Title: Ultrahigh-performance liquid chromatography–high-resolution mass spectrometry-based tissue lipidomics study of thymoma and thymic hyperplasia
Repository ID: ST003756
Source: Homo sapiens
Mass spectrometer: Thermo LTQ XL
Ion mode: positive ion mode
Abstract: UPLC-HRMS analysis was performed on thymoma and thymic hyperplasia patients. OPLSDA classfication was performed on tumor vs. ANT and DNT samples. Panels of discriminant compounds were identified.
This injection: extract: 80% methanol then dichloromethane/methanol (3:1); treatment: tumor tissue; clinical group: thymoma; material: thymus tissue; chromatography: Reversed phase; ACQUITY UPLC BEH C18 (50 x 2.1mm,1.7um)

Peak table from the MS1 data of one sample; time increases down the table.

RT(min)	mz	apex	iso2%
0.79	606.292	2.7e4	-
0.79	405.259	2.6e4	-
0.79	200.201	1.7e4	-
0.79	235.180	1.6e4	-
0.79	392.314	1.6e4	-
0.79	664.342	1.3e4	-
0.81	566.319	6.1e4	-
0.81	389.110	5.6e4	-
0.81	448.340	4.3e4	-
0.81	416.335	2.7e4	-
0.81	449.285	2.1e4	-
0.81	354.336	2.0e4	-
0.81	787.456	2.0e4	-
0.81	484.383	1.8e4	-
0.81	131.574	1.5e4	-
0.82	468.307	9.4e4	-
0.82	104.070	5.5e4	-
0.82	1087.666	5.4e4	-
0.82	406.137	4.2e4	-
0.82	699.404	3.9e4	-
0.82	502.209	3.3e4	-
0.82	136.086	2.5e4	-
0.82	743.430	2.3e4	-
0.82	766.526	2.2e4	-
0.82	527.331	1.9e4	-
0.82	627.305	1.4e4	-
0.84	452.276	6.3e4	-
0.84	678.475	4.8e4	-
0.84	1025.556	4.8e4	-
0.84	655.378	4.4e4	-
0.84	198.727	4.0e4	-
0.84	611.352	4.0e4	-
0.84	503.254	3.5e4	-
0.84	995.605	3.3e4	-
0.84	503.321	3.2e4	-
0.84	361.272	2.9e4	-
0.84	722.501	2.5e4	-
0.84	125.825	1.8e4	-
0.84	503.601	1.8e4	-
0.84	461.284	1.7e4	-
0.84	385.244	1.3e4	-
0.85	505.299	1.0e5	-
0.85	1071.638	9.4e4	-
0.85	503.309	8.8e4	-
0.85	1041.528	6.2e4	-
0.85	1053.590	6.0e4	-
0.85	125.574	5.7e4	-
0.85	634.449	5.0e4	-
0.85	418.387	4.9e4	-
0.85	567.327	4.6e4	-
0.85	590.423	3.7e4	-
0.85	288.199	3.6e4	-
0.85	1063.668	2.9e4	-
0.85	429.142	2.5e4	-
0.85	442.351	2.4e4	-
0.85	424.340	2.4e4	-
0.85	1004.547	2.0e4	-
0.85	965.567	2.0e4	-
0.85	116.182	1.8e4	-
0.85	241.394	1.4e4	-
0.87	298.274	7.6e4	-
0.87	284.331	4.3e4	-
0.87	342.372	3.9e4	-
0.87	444.403	3.1e4	-
0.87	546.396	2.9e4	-
0.87	298.346	2.5e4	-
0.87	398.325	2.1e4	-
0.87	484.279	2.1e4	-
0.87	572.254	2.0e4	-
0.87	633.359	1.9e4	-
0.87	479.275	1.4e4	-
0.87	361.244	1.2e4	-
0.88	482.323	9.7e4	-
0.88	114.401	6.2e4	-
0.88	502.247	5.9e4	-
0.88	558.293	5.7e4	-
0.88	566.262	5.7e4	-
0.88	502.230	5.2e4	-
0.88	502.367	4.4e4	-
0.88	273.493	4.0e4	-
0.88	544.360	3.0e4	-
0.88	1003.529	2.9e4	-
0.88	523.301	2.6e4	-
0.88	516.247	2.0e4	-
0.88	621.395	1.8e4	-
0.88	688.517	1.6e4	-
0.88	196.764	1.5e4	-
0.88	198.732	1.4e4	-
0.90	400.377	1.3e5	-
0.90	1055.606	8.3e4	-
0.90	548.297	3.8e4	-
0.90	634.369	3.2e4	-
0.90	550.445	2.5e4	-
0.90	508.337	2.4e4	-
0.90	644.491	2.2e4	-
0.90	665.420	1.9e4	-
0.90	1039.669	1.8e4	-
0.90	132.078	1.6e4	-
0.90	396.455	1.6e4	-
0.91	480.156	4.2e4	-
